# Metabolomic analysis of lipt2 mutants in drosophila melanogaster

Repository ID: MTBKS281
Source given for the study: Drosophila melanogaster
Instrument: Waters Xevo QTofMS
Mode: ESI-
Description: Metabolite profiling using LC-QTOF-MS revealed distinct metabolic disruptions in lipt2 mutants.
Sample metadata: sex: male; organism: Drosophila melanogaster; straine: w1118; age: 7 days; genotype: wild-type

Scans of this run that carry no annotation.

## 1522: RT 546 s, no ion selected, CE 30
{{59.0135, 100}  {70.9495, 9}  {72.9484, 9}  {78.9618, 9}  {92.9258, 18}  {94.9234, 9}  {99.9280, 12}  {100.9315, 9}  {102.9581, 15}  {108.8978, 9}  {118.9347, 15}  {127.0051, 24}  {128.9673, 15}  {141.0133, 19}  {142.9763, 12}  {156.9827, 24}  {202.9894, 15}  {217.0082, 12}}

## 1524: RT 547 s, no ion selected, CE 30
{{59.0174, 100}  {78.9615, 21}  {92.9311, 25}  {94.9216, 37}  {96.9177, 16}  {100.9295, 29}  {108.9023, 33}  {110.9024, 21}  {112.9920, 32}  {118.9302, 21}  {125.8774, 16}  {126.9995, 21}  {130.9336, 16}  {141.0199, 58}  {142.9168, 16}  {142.9739, 16}  {144.8801, 16}  {156.9840, 28}}

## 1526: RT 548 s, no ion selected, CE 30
{{59.0144, 100}  {70.9513, 10}  {71.0135, 10}  {92.9256, 24}  {94.9247, 10}  {100.9323, 24}  {102.9551, 14}  {108.9063, 40}  {112.8983, 10}  {116.9724, 16}  {127.0009, 14}  {130.9529, 14}  {132.9429, 10}  {134.9417, 10}  {141.0143, 45}  {156.9893, 31}  {160.8443, 14}  {217.0073, 21}}

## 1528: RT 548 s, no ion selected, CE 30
{{59.0134, 100}  {70.9467, 19}  {87.0079, 19}  {92.9329, 24}  {94.9273, 32}  {100.9350, 43}  {102.9566, 19}  {108.9012, 29}  {110.9004, 24}  {116.9604, 19}  {118.9302, 19}  {127.0020, 24}  {141.0201, 24}  {142.9731, 33}  {156.9902, 27}  {162.8390, 29}  {202.9776, 19}  {217.0052, 33}}

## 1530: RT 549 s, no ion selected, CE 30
{{59.0158, 100}  {70.9443, 12}  {71.0135, 12}  {72.9444, 12}  {92.9225, 23}  {94.9259, 12}  {100.9308, 28}  {102.9543, 24}  {108.8999, 12}  {110.9078, 18}  {112.9794, 12}  {116.9261, 16}  {116.9742, 28}  {126.9942, 15}  {141.0073, 32}  {156.9922, 40}  {160.8437, 20}  {216.9947, 16}}

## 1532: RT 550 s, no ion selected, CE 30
{{59.0163, 100}  {78.9602, 13}  {85.0329, 13}  {92.9316, 24}  {102.9544, 31}  {108.9075, 27}  {110.8980, 13}  {112.9002, 13}  {116.9245, 22}  {116.9753, 40}  {118.9442, 27}  {125.0463, 18}  {127.0020, 18}  {141.0143, 45}  {142.9774, 22}  {157.0043, 27}  {217.0073, 27}  {346.0543, 18}}

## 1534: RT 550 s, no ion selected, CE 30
{{59.0164, 100}  {70.9476, 11}  {85.0299, 11}  {92.9339, 21}  {94.9303, 29}  {108.8985, 18}  {110.8996, 32}  {116.9780, 20}  {118.9196, 14}  {119.0351, 14}  {127.0030, 18}  {141.0173, 57}  {142.9734, 14}  {156.9853, 32}  {158.9158, 14}  {162.8439, 18}  {217.0053, 14}  {230.9464, 14}}

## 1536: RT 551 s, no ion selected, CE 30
{{59.0170, 100}  {70.9442, 19}  {85.0325, 16}  {92.9304, 16}  {94.9289, 12}  {100.9361, 19}  {102.9564, 16}  {104.9489, 9}  {108.9044, 31}  {110.8966, 14}  {112.9844, 16}  {116.9321, 9}  {116.9843, 16}  {126.9886, 16}  {132.9505, 14}  {141.0173, 28}  {160.8390, 19}  {162.8407, 19}}

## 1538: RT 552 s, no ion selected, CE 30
{{59.0131, 100}  {70.0378, 19}  {71.0116, 19}  {92.9305, 77}  {100.9365, 26}  {102.9543, 38}  {108.9012, 38}  {110.8985, 58}  {112.8963, 26}  {126.9995, 32}  {128.9706, 26}  {141.0151, 83}  {142.9784, 26}  {156.9866, 51}  {160.8371, 26}  {162.8243, 26}  {202.9754, 26}  {216.9980, 70}}

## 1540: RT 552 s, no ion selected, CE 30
{{59.0150, 100}  {71.0190, 16}  {71.0515, 13}  {89.0187, 10}  {92.9343, 14}  {96.9222, 13}  {99.0680, 10}  {100.9368, 29}  {102.9551, 13}  {108.9043, 22}  {112.9944, 19}  {116.9728, 18}  {127.0037, 13}  {141.0223, 48}  {142.9748, 13}  {156.9933, 16}  {260.7709, 13}  {463.9811, 13}}

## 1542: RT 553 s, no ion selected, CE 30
{{59.0160, 100}  {78.9519, 15}  {85.0242, 11}  {92.9307, 28}  {94.9259, 14}  {100.9351, 19}  {102.9581, 18}  {108.9018, 23}  {110.9051, 32}  {112.9816, 21}  {116.9629, 11}  {125.8817, 14}  {132.9398, 14}  {141.0193, 42}  {156.9883, 29}  {162.8382, 14}  {217.0029, 18}  {346.0496, 18}}

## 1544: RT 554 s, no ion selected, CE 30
{{59.0147, 100}  {72.9480, 10}  {92.9246, 31}  {94.9258, 24}  {96.9634, 10}  {100.9377, 24}  {102.9505, 17}  {108.9021, 17}  {110.9042, 14}  {112.9824, 14}  {118.9265, 21}  {127.0000, 14}  {132.9446, 14}  {141.0195, 52}  {156.9854, 33}  {162.8400, 22}  {173.0180, 15}  {217.0033, 24}}

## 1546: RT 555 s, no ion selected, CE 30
{{59.0152, 100}  {92.9330, 17}  {94.9350, 27}  {100.9308, 31}  {102.9559, 17}  {108.9081, 17}  {110.9015, 14}  {118.9369, 14}  {126.9999, 24}  {134.8887, 14}  {141.0192, 37}  {142.9713, 14}  {156.9884, 20}  {160.8435, 17}  {162.8453, 23}  {181.0635, 14}  {201.8379, 14}  {217.0054, 41}}

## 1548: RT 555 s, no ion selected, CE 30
{{59.0156, 100}  {85.0269, 9}  {87.0498, 9}  {92.9257, 34}  {94.9271, 12}  {96.9539, 9}  {100.9331, 9}  {102.9624, 16}  {108.8945, 19}  {110.8988, 12}  {118.9212, 14}  {118.9735, 16}  {127.0036, 28}  {141.0126, 41}  {156.9830, 41}  {162.8385, 25}  {181.0730, 12}  {217.0231, 16}}

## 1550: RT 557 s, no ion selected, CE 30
{{59.0143, 100}  {70.9492, 12}  {78.9529, 9}  {87.0444, 12}  {92.9332, 24}  {94.9213, 24}  {100.9332, 27}  {102.9543, 9}  {108.9029, 21}  {110.9007, 15}  {112.9864, 9}  {116.9339, 9}  {118.9326, 10}  {127.0001, 15}  {141.0158, 36}  {156.9887, 33}  {160.8475, 21}  {599.3501, 12}}

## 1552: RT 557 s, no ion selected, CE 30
{{59.0158, 100}  {92.9324, 26}  {94.9241, 21}  {96.9641, 12}  {100.9364, 24}  {102.9567, 27}  {108.9054, 24}  {110.8979, 21}  {112.9850, 12}  {116.9311, 15}  {127.0001, 18}  {141.0103, 18}  {156.9887, 30}  {160.9996, 18}  {162.8438, 21}  {173.0107, 15}  {181.0759, 15}  {217.0023, 27}}

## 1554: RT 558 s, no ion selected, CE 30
{{59.0152, 100}  {85.0316, 18}  {92.9199, 12}  {94.9270, 18}  {100.9340, 21}  {104.9615, 9}  {108.9021, 15}  {110.8916, 9}  {112.9745, 12}  {116.9270, 12}  {116.9750, 9}  {126.9984, 18}  {141.0134, 26}  {142.9762, 12}  {156.9922, 41}  {162.8438, 20}  {217.0079, 17}  {599.3715, 12}}

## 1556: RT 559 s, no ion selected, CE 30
{{59.0153, 100}  {92.9360, 15}  {94.9251, 16}  {100.9328, 35}  {108.9042, 27}  {112.9981, 12}  {116.9744, 23}  {118.9303, 23}  {127.0050, 19}  {132.9512, 15}  {134.0454, 15}  {141.0178, 54}  {142.9775, 16}  {155.0696, 18}  {156.9923, 23}  {160.8452, 28}  {162.8406, 27}  {217.0072, 31}}

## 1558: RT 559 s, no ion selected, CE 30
{{59.0152, 100}  {92.9289, 17}  {94.9277, 41}  {101.0232, 31}  {108.9009, 14}  {110.8958, 17}  {112.9880, 41}  {116.9770, 17}  {126.9963, 14}  {141.0150, 31}  {155.0643, 21}  {157.0014, 14}  {160.8408, 14}  {179.0544, 14}  {216.9870, 17}  {569.3581, 14}  {599.3519, 24}  {600.3735, 14}}

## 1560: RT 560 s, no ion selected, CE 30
{{59.0148, 100}  {71.0135, 17}  {72.9397, 17}  {92.9340, 17}  {100.9333, 24}  {102.9547, 17}  {108.9006, 22}  {110.8990, 17}  {112.9883, 17}  {116.9227, 24}  {116.9714, 17}  {141.0190, 35}  {155.0744, 39}  {156.9808, 22}  {162.8377, 34}  {173.0113, 22}  {217.0021, 39}  {599.3542, 26}}

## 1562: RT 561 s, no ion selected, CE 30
{{59.0155, 100}  {72.9473, 11}  {78.9625, 11}  {92.9321, 22}  {94.9269, 11}  {102.9602, 15}  {108.9030, 25}  {110.9093, 14}  {112.8964, 11}  {115.0358, 11}  {118.9295, 24}  {126.9927, 14}  {134.0518, 14}  {141.0228, 14}  {155.0831, 14}  {156.9869, 17}  {162.8432, 11}  {217.0013, 22}}

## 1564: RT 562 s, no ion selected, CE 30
{{59.0177, 100}  {70.9440, 29}  {78.9526, 27}  {92.9342, 30}  {99.9255, 25}  {100.9307, 36}  {108.9044, 30}  {110.9038, 30}  {118.9368, 37}  {134.0464, 52}  {141.0222, 60}  {155.0707, 50}  {156.9888, 40}  {158.9259, 45}  {162.8318, 30}  {216.9958, 40}  {328.0512, 30}  {426.0287, 30}}

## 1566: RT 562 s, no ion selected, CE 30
{{59.0166, 100}  {78.9594, 54}  {92.9291, 30}  {94.9260, 54}  {108.8965, 30}  {112.9925, 23}  {134.0476, 92}  {141.0071, 27}  {141.0359, 23}  {156.9872, 25}  {158.9286, 100}  {160.8356, 31}  {328.0545, 23}  {346.0460, 38}  {408.0150, 27}  {426.0117, 69}  {448.0041, 69}  {463.9766, 69}}

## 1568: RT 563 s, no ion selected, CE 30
{{59.0180, 31}  {78.9586, 32}  {108.9068, 14}  {134.0456, 69}  {141.0178, 25}  {158.9263, 100}  {210.9954, 12}  {272.9586, 23}  {312.9479, 20}  {328.0454, 44}  {328.9248, 20}  {346.0562, 49}  {408.0181, 29}  {426.0224, 89}  {427.0240, 17}  {448.0056, 44}  {463.9794, 66}  {485.9674, 10}}

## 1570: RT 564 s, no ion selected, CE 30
{{59.0141, 16}  {78.9584, 41}  {134.0466, 67}  {158.9247, 80}  {211.0029, 9}  {272.9541, 14}  {312.9474, 7}  {328.0465, 37}  {328.9299, 16}  {329.0501, 7}  {346.0551, 43}  {347.0494, 7}  {408.0068, 25}  {426.0223, 100}  {427.0350, 13}  {445.9829, 8}  {448.0000, 27}  {463.9788, 50}}

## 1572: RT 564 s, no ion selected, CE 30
{{59.0155, 9}  {78.9600, 42}  {134.0469, 82}  {158.9246, 62}  {211.0051, 9}  {272.9570, 24}  {312.9326, 7}  {328.0435, 29}  {328.9189, 12}  {329.0525, 7}  {346.0520, 43}  {408.0146, 18}  {426.0217, 100}  {427.0178, 13}  {429.9995, 8}  {445.9663, 7}  {448.0036, 22}  {463.9781, 43}}

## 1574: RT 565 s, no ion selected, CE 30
{{59.0177, 9}  {78.9588, 34}  {134.0474, 73}  {158.9244, 77}  {211.0005, 8}  {272.9588, 20}  {328.0446, 32}  {328.9214, 10}  {329.0496, 6}  {346.0557, 46}  {347.0555, 7}  {408.0091, 23}  {426.0234, 100}  {427.0196, 14}  {429.9959, 6}  {447.9929, 21}  {463.9782, 39}  {464.9836, 5}}

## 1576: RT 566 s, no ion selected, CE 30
{{59.0136, 9}  {78.9601, 35}  {134.0461, 63}  {158.9248, 69}  {211.0059, 8}  {272.9529, 17}  {328.0445, 39}  {328.9247, 11}  {329.0406, 8}  {346.0544, 46}  {347.0620, 6}  {408.0156, 28}  {426.0197, 100}  {427.0298, 12}  {429.9921, 10}  {448.0039, 25}  {463.9760, 42}  {464.9621, 7}}

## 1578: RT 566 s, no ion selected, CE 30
{{59.0164, 21}  {78.9607, 33}  {96.9714, 6}  {134.0466, 81}  {135.0421, 7}  {158.9246, 92}  {211.0007, 10}  {272.9592, 19}  {290.9615, 6}  {312.9436, 8}  {328.0473, 52}  {328.9176, 30}  {346.0582, 39}  {408.0154, 24}  {426.0237, 100}  {427.0278, 11}  {448.0144, 20}  {463.9745, 54}}

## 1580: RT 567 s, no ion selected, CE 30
{{59.0168, 24}  {78.9587, 47}  {108.9044, 7}  {134.0461, 95}  {158.9233, 87}  {162.8431, 15}  {210.9951, 11}  {272.9571, 20}  {328.0471, 52}  {328.9216, 12}  {329.0567, 8}  {346.0513, 68}  {408.0074, 35}  {426.0250, 100}  {427.0369, 15}  {448.0012, 21}  {463.9786, 56}  {464.9772, 12}}

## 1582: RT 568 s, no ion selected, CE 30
{{59.0160, 36}  {78.9603, 60}  {108.8986, 11}  {134.0467, 100}  {141.0182, 10}  {158.9254, 80}  {210.9995, 11}  {272.9580, 29}  {328.0450, 62}  {328.9272, 29}  {346.0573, 38}  {408.0111, 39}  {426.0231, 93}  {427.0162, 30}  {429.9850, 11}  {445.9829, 12}  {448.0101, 36}  {463.9821, 56}}

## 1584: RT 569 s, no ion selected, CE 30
{{59.0138, 46}  {78.9593, 44}  {92.9296, 15}  {100.9316, 15}  {108.9040, 20}  {110.9011, 12}  {134.0486, 68}  {141.0162, 19}  {158.9240, 100}  {272.9518, 25}  {328.0329, 47}  {328.9208, 19}  {346.0566, 34}  {408.0063, 29}  {426.0189, 85}  {427.0201, 14}  {448.0052, 32}  {463.9721, 69}}

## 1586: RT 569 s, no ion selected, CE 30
{{59.0176, 67}  {78.9618, 47}  {92.9244, 15}  {94.9291, 27}  {102.9542, 15}  {108.9052, 29}  {134.0486, 97}  {141.0185, 38}  {155.0657, 16}  {158.9240, 100}  {328.0469, 44}  {328.9186, 29}  {346.0533, 68}  {408.0152, 53}  {426.0171, 88}  {427.0174, 21}  {448.0040, 59}  {463.9789, 65}}

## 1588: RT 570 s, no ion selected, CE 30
{{59.0143, 100}  {78.9606, 48}  {92.9329, 19}  {108.0443, 26}  {108.9012, 37}  {110.9008, 26}  {134.0467, 85}  {141.0237, 26}  {155.0696, 22}  {158.9278, 89}  {210.9982, 26}  {217.0064, 26}  {272.9651, 20}  {328.0367, 56}  {346.0585, 33}  {426.0234, 74}  {448.0069, 22}  {463.9700, 86}}

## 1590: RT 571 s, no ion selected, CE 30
{{59.0141, 100}  {78.9539, 16}  {92.9262, 16}  {94.9249, 24}  {108.0431, 12}  {108.9076, 28}  {118.9253, 15}  {127.0001, 16}  {134.0462, 75}  {138.0575, 25}  {141.0186, 59}  {158.9283, 69}  {328.0412, 38}  {328.9167, 16}  {346.0483, 31}  {426.0289, 66}  {447.9940, 17}  {463.9939, 44}}

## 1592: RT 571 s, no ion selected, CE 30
{{59.0154, 100}  {92.9247, 24}  {94.9293, 21}  {108.0471, 54}  {108.8986, 15}  {112.9850, 24}  {118.9248, 21}  {127.0011, 30}  {134.0477, 33}  {138.0593, 27}  {141.0170, 30}  {156.9863, 15}  {158.9242, 45}  {328.0416, 36}  {328.9210, 18}  {346.0482, 31}  {426.0262, 33}  {463.9710, 48}}

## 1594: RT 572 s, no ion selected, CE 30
{{59.0130, 100}  {92.9305, 43}  {94.9316, 20}  {100.9324, 43}  {108.0448, 23}  {108.9081, 27}  {110.9005, 20}  {116.9720, 16}  {118.9268, 16}  {134.0556, 27}  {138.0594, 31}  {141.0210, 48}  {156.9843, 27}  {158.9275, 41}  {160.8452, 20}  {346.0526, 25}  {426.0164, 39}  {463.9726, 43}}

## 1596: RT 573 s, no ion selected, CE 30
{{59.0179, 100}  {78.9640, 21}  {85.0308, 21}  {92.9255, 29}  {94.9266, 21}  {99.9251, 21}  {100.9311, 21}  {110.9027, 21}  {112.9780, 25}  {126.9957, 32}  {134.0438, 38}  {141.0141, 71}  {155.0697, 23}  {156.9825, 61}  {158.9383, 21}  {216.9969, 25}  {426.0074, 29}  {463.9752, 50}}

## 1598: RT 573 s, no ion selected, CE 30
{{59.0159, 100}  {92.9300, 26}  {100.9325, 28}  {108.0509, 16}  {108.9027, 36}  {116.9612, 11}  {118.9255, 14}  {127.0006, 17}  {137.0588, 14}  {138.0604, 14}  {141.0072, 19}  {156.9973, 14}  {158.9218, 19}  {160.8456, 19}  {162.8392, 19}  {328.0497, 14}  {426.0195, 17}  {463.9755, 28}}

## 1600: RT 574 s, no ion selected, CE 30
{{59.0143, 100}  {78.9599, 16}  {92.9272, 14}  {100.9419, 14}  {101.0267, 14}  {108.9007, 27}  {110.9006, 19}  {118.9799, 16}  {126.9984, 16}  {134.0516, 21}  {141.0133, 35}  {142.9857, 14}  {155.0718, 14}  {156.9889, 16}  {158.9191, 21}  {216.9959, 14}  {328.0497, 14}  {346.0532, 19}}

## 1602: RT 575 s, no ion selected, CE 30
{{59.0138, 100}  {92.9331, 43}  {94.9217, 21}  {100.9307, 17}  {108.9081, 34}  {110.9005, 22}  {112.9865, 21}  {116.9350, 17}  {127.0062, 17}  {141.0137, 43}  {142.9773, 21}  {155.0810, 17}  {157.0003, 17}  {158.9266, 28}  {160.8479, 30}  {201.8342, 17}  {346.0551, 21}  {426.0096, 26}}

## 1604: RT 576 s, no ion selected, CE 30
{{59.0158, 100}  {92.9342, 31}  {94.9281, 27}  {96.9641, 15}  {99.9281, 15}  {100.9337, 19}  {101.0255, 23}  {108.9055, 27}  {126.9924, 27}  {132.9467, 19}  {141.0016, 17}  {156.9928, 39}  {158.9273, 26}  {160.8514, 19}  {162.8424, 31}  {217.0079, 23}  {328.0626, 19}  {426.0348, 22}}

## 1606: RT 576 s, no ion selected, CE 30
{{59.0154, 100}  {78.9597, 15}  {92.9261, 22}  {93.0458, 11}  {94.9309, 30}  {100.9330, 26}  {104.9403, 11}  {108.9044, 15}  {110.8990, 15}  {127.0051, 19}  {134.0526, 19}  {141.0126, 45}  {155.0691, 19}  {156.9997, 22}  {160.8428, 19}  {328.9280, 15}  {408.0057, 19}  {448.0021, 15}}

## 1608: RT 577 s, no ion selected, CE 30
{{59.0151, 100}  {70.9521, 20}  {92.9291, 33}  {94.9230, 23}  {100.9315, 47}  {102.9580, 18}  {108.8986, 43}  {110.8904, 17}  {116.9744, 20}  {127.0042, 38}  {141.0203, 37}  {142.9753, 17}  {158.9286, 15}  {160.8489, 20}  {162.8392, 23}  {216.9960, 25}  {346.0697, 17}  {426.0110, 17}}

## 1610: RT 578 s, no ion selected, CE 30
{{59.0132, 100}  {70.9431, 29}  {92.9335, 53}  {94.9258, 34}  {99.9327, 19}  {100.9328, 43}  {102.9572, 19}  {108.9014, 67}  {110.8990, 25}  {112.9873, 24}  {126.9961, 21}  {132.9467, 25}  {141.0161, 63}  {155.0800, 19}  {156.9876, 34}  {158.9254, 34}  {162.8474, 34}  {426.0269, 33}}

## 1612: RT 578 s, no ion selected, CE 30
{{59.0182, 100}  {92.9301, 11}  {94.9282, 14}  {96.9615, 11}  {100.9316, 14}  {102.9501, 14}  {108.9044, 14}  {116.9712, 29}  {118.9363, 12}  {125.0582, 17}  {126.9997, 22}  {134.0425, 14}  {141.0183, 26}  {156.9932, 20}  {158.9154, 20}  {174.9880, 12}  {181.0507, 12}  {426.0267, 14}}

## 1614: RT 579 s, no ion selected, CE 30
{{59.0155, 100}  {78.9500, 17}  {89.0219, 25}  {92.9291, 33}  {94.9238, 28}  {100.9354, 29}  {102.9554, 29}  {108.9038, 22}  {110.9012, 42}  {116.9686, 17}  {127.0093, 21}  {132.9578, 21}  {134.0532, 17}  {141.0172, 47}  {142.9700, 18}  {156.9908, 25}  {173.0200, 21}  {463.9673, 21}}

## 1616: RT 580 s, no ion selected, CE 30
{{59.0137, 100}  {92.9289, 21}  {94.9281, 16}  {97.0629, 16}  {104.9529, 16}  {108.9067, 47}  {110.9012, 37}  {112.9827, 20}  {115.0583, 16}  {118.9239, 17}  {126.9966, 16}  {128.9539, 16}  {134.0450, 16}  {136.0138, 16}  {141.0192, 68}  {156.9883, 29}  {217.0050, 26}  {463.9769, 21}}

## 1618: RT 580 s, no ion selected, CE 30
{{59.0149, 100}  {70.9444, 18}  {78.9564, 18}  {85.0318, 14}  {92.9334, 36}  {94.9234, 40}  {101.0259, 18}  {102.9539, 27}  {108.9044, 18}  {112.9870, 23}  {118.9276, 23}  {127.0076, 27}  {134.0459, 18}  {141.0137, 43}  {146.8763, 18}  {156.9927, 36}  {158.9143, 18}  {346.0609, 18}}

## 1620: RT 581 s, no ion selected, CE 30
{{59.0153, 100}  {70.0317, 12}  {70.9416, 12}  {92.9311, 12}  {94.9239, 16}  {100.9302, 25}  {102.9565, 20}  {108.9017, 37}  {110.9028, 24}  {116.9732, 29}  {118.9729, 16}  {127.0015, 29}  {134.0454, 25}  {141.0168, 34}  {143.0695, 20}  {156.9883, 37}  {160.8417, 16}  {216.9948, 22}}

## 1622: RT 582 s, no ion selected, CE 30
{{59.0140, 100}  {60.0152, 16}  {78.9641, 16}  {87.0115, 23}  {92.9262, 27}  {94.9290, 43}  {100.9234, 21}  {108.9000, 48}  {110.9005, 56}  {115.0423, 21}  {116.9321, 27}  {127.0051, 32}  {132.9459, 27}  {141.0162, 37}  {156.9852, 32}  {158.9270, 27}  {217.0061, 27}  {426.0296, 23}}

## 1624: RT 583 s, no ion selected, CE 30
{{59.0153, 100}  {87.0106, 16}  {92.9265, 47}  {100.9349, 42}  {108.9000, 32}  {110.9038, 32}  {112.9895, 21}  {118.9371, 26}  {127.0077, 33}  {132.9356, 21}  {140.0625, 21}  {141.0183, 29}  {143.0382, 17}  {156.9781, 42}  {160.8363, 26}  {162.8410, 21}  {211.0130, 21}  {217.0094, 32}}

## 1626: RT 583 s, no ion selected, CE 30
{{59.0170, 100}  {71.0153, 12}  {78.9623, 20}  {87.0087, 12}  {89.0247, 16}  {92.9241, 32}  {94.9137, 16}  {101.0270, 12}  {102.9601, 20}  {108.9067, 36}  {110.9035, 20}  {112.9806, 20}  {118.9277, 28}  {127.0075, 14}  {132.9382, 22}  {156.9928, 24}  {160.8413, 20}  {181.0767, 16}}

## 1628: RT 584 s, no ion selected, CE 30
{{59.0153, 100}  {60.0164, 13}  {78.9612, 17}  {86.0578, 13}  {94.9234, 30}  {100.9329, 43}  {101.0270, 17}  {108.9031, 30}  {110.9005, 21}  {112.9806, 21}  {118.9191, 23}  {127.0000, 38}  {132.9475, 17}  {141.0136, 68}  {156.9878, 21}  {160.8465, 26}  {216.9957, 30}  {426.0372, 34}}

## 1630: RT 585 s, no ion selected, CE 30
{{59.0143, 100}  {86.0620, 9}  {87.0028, 15}  {89.0256, 16}  {92.9271, 15}  {94.9258, 15}  {102.9562, 15}  {112.9820, 15}  {116.9302, 12}  {116.9680, 12}  {136.0169, 10}  {141.0126, 21}  {156.9885, 47}  {158.9194, 15}  {160.8408, 12}  {162.8410, 12}  {181.0669, 12}  {217.0138, 18}}

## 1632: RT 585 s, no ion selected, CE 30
{{59.0167, 100}  {71.0083, 12}  {87.0086, 12}  {92.9272, 36}  {94.9235, 24}  {100.9356, 28}  {102.9599, 16}  {104.9526, 32}  {108.9100, 34}  {110.8994, 40}  {112.9863, 28}  {118.9303, 24}  {127.0071, 20}  {141.0198, 44}  {156.9830, 32}  {160.8483, 16}  {162.8430, 20}  {202.9896, 20}}

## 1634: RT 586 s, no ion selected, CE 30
{{59.0150, 100}  {70.9457, 29}  {92.9227, 29}  {99.0462, 29}  {100.9314, 24}  {108.9008, 88}  {110.9050, 35}  {112.9884, 26}  {116.9232, 21}  {116.9740, 29}  {118.9346, 34}  {126.9983, 41}  {132.9489, 24}  {141.0139, 88}  {142.9733, 18}  {156.9899, 53}  {181.0903, 18}  {316.7139, 24}}

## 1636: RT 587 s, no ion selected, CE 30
{{59.0131, 100}  {70.9370, 9}  {85.0278, 12}  {92.9263, 38}  {99.0455, 19}  {100.9307, 12}  {101.0318, 17}  {102.9543, 16}  {108.9021, 31}  {110.8990, 13}  {116.9342, 16}  {116.9687, 12}  {118.9343, 13}  {136.0215, 9}  {141.0130, 53}  {156.9886, 17}  {160.8386, 22}  {162.8382, 22}}

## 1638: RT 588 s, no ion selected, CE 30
{{59.0144, 100}  {70.9458, 22}  {92.9308, 45}  {94.9267, 22}  {99.0475, 31}  {102.9511, 22}  {108.9028, 40}  {110.9037, 13}  {116.9712, 13}  {118.9304, 18}  {120.9214, 13}  {125.0567, 18}  {126.9949, 19}  {132.9502, 13}  {141.0151, 41}  {156.9887, 36}  {217.0083, 22}  {346.0443, 18}}

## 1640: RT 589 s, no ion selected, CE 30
{{59.0166, 100}  {85.0326, 22}  {87.0460, 11}  {92.9306, 40}  {94.9271, 22}  {99.0414, 30}  {99.9192, 11}  {100.9318, 27}  {102.9636, 36}  {108.8989, 28}  {110.9017, 22}  {116.9345, 18}  {118.9268, 18}  {126.9977, 15}  {141.0188, 56}  {143.0304, 19}  {156.9869, 22}  {162.8426, 26}}

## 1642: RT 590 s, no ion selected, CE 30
{{59.0146, 100}  {68.9913, 18}  {92.9244, 18}  {99.0457, 32}  {100.9317, 28}  {102.9563, 23}  {108.8999, 37}  {110.8984, 23}  {112.9878, 29}  {116.9246, 23}  {116.9744, 18}  {126.9936, 24}  {141.0159, 73}  {156.9869, 33}  {160.8409, 18}  {162.8448, 18}  {217.0029, 18}  {258.7740, 18}}

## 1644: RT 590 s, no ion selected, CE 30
{{59.0164, 100}  {87.0464, 17}  {92.9274, 38}  {94.9265, 29}  {96.9679, 17}  {99.0460, 29}  {100.9318, 21}  {102.9524, 28}  {108.9031, 33}  {112.9831, 39}  {116.9731, 25}  {120.9235, 17}  {127.0038, 33}  {132.9360, 19}  {141.0125, 29}  {143.0337, 24}  {156.9842, 50}  {162.8410, 21}}

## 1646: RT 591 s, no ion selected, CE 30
{{59.0130, 100}  {70.9416, 29}  {71.0560, 19}  {92.9309, 43}  {94.9270, 19}  {99.0439, 57}  {100.9404, 33}  {102.9607, 29}  {108.8984, 41}  {112.9839, 43}  {116.9651, 24}  {118.9342, 19}  {120.9233, 24}  {141.0204, 71}  {156.9931, 86}  {158.9271, 24}  {160.8516, 24}  {217.0025, 33}}

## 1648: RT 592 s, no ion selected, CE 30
{{59.0153, 100}  {68.9955, 46}  {78.9635, 18}  {92.9272, 41}  {94.9270, 18}  {99.0470, 28}  {100.9373, 23}  {102.9578, 18}  {108.9022, 29}  {110.8944, 25}  {112.9823, 60}  {116.9746, 22}  {127.0042, 18}  {141.0190, 60}  {142.9874, 23}  {156.9893, 54}  {158.9210, 18}  {217.0036, 32}}

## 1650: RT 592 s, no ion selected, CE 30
{{59.0148, 100}  {68.9981, 18}  {70.9526, 9}  {92.9294, 20}  {99.0378, 12}  {100.9345, 30}  {102.9579, 21}  {108.9058, 24}  {110.8930, 12}  {112.9892, 36}  {126.9975, 12}  {141.0159, 36}  {142.9776, 12}  {156.9777, 12}  {160.8445, 24}  {162.8485, 12}  {202.9883, 12}  {217.0037, 12}}

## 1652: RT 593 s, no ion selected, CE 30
{{59.0159, 100}  {68.9927, 13}  {72.9426, 10}  {92.9315, 17}  {94.9211, 13}  {99.0460, 20}  {100.9333, 10}  {101.0097, 10}  {102.9587, 33}  {108.9002, 27}  {112.9876, 33}  {127.0042, 30}  {141.0198, 47}  {143.0400, 13}  {156.9818, 27}  {158.9168, 13}  {173.0165, 13}  {217.0010, 27}}

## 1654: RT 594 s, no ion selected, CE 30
{{59.0141, 100}  {68.9961, 32}  {70.9523, 11}  {72.9485, 11}  {87.0499, 11}  {92.9248, 22}  {94.9232, 22}  {96.9241, 11}  {99.0439, 21}  {108.9017, 48}  {110.9073, 13}  {112.9023, 11}  {112.9894, 48}  {127.0032, 19}  {141.0174, 44}  {156.9869, 41}  {162.8370, 22}  {217.0066, 15}}

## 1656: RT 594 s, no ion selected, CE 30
{{59.0140, 100}  {68.9976, 34}  {70.9501, 17}  {92.9317, 21}  {94.9265, 38}  {96.9195, 13}  {100.9572, 17}  {102.9574, 17}  {104.9569, 17}  {108.9009, 43}  {112.9839, 60}  {116.9748, 30}  {118.9329, 21}  {127.0040, 40}  {141.0152, 30}  {143.0307, 21}  {156.9885, 30}  {217.0017, 34}}

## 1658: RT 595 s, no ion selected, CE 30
{{59.0137, 100}  {68.9969, 40}  {70.9443, 10}  {78.9603, 10}  {92.9281, 20}  {94.9251, 13}  {99.0408, 23}  {100.9462, 17}  {102.9588, 23}  {108.9045, 33}  {110.9021, 17}  {112.9886, 43}  {116.9678, 20}  {126.9940, 13}  {141.0177, 40}  {156.9933, 17}  {217.0275, 20}  {328.0601, 13}}

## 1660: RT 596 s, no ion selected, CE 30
{{59.0148, 83}  {68.9962, 75}  {72.9446, 15}  {92.9176, 15}  {92.9358, 28}  {99.0463, 25}  {100.9301, 15}  {108.9048, 40}  {110.9037, 15}  {112.9812, 100}  {116.9713, 45}  {118.9234, 25}  {127.0002, 20}  {129.0848, 25}  {141.0176, 60}  {143.0331, 20}  {156.9927, 35}  {217.0022, 35}}

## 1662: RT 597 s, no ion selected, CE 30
{{59.0154, 87}  {68.9953, 56}  {92.9302, 30}  {94.9240, 15}  {96.9681, 13}  {99.0479, 26}  {100.9335, 37}  {102.9574, 24}  {108.8989, 45}  {110.8949, 22}  {111.0733, 15}  {112.9861, 100}  {127.0001, 26}  {141.0181, 50}  {142.9730, 22}  {156.9992, 18}  {160.8382, 15}  {217.0032, 33}}

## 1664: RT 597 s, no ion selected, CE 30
{{59.0140, 100}  {68.9990, 40}  {71.0516, 16}  {85.0334, 16}  {92.9293, 33}  {94.9232, 24}  {100.9346, 16}  {101.0225, 16}  {108.9067, 52}  {110.9011, 38}  {112.9876, 99}  {126.9989, 32}  {128.9569, 16}  {129.0878, 20}  {141.0143, 52}  {156.9879, 32}  {160.8363, 20}  {217.0105, 20}}

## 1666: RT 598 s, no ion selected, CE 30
{{59.0156, 75}  {68.9955, 35}  {69.0138, 12}  {71.0512, 12}  {87.0107, 27}  {92.9293, 62}  {94.9218, 31}  {99.9245, 15}  {102.9584, 31}  {108.9036, 31}  {110.8978, 21}  {112.9004, 15}  {112.9860, 100}  {116.9683, 23}  {118.9330, 15}  {127.0001, 27}  {141.0182, 46}  {156.9920, 33}}

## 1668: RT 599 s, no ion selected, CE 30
{{59.0141, 100}  {68.9935, 45}  {72.9458, 24}  {92.9219, 24}  {94.9258, 40}  {100.9320, 28}  {101.0316, 16}  {102.9583, 12}  {108.9011, 24}  {110.9014, 24}  {112.9885, 64}  {116.9327, 16}  {116.9780, 16}  {127.0039, 32}  {134.9442, 20}  {141.0187, 44}  {142.9824, 20}  {156.9788, 24}}
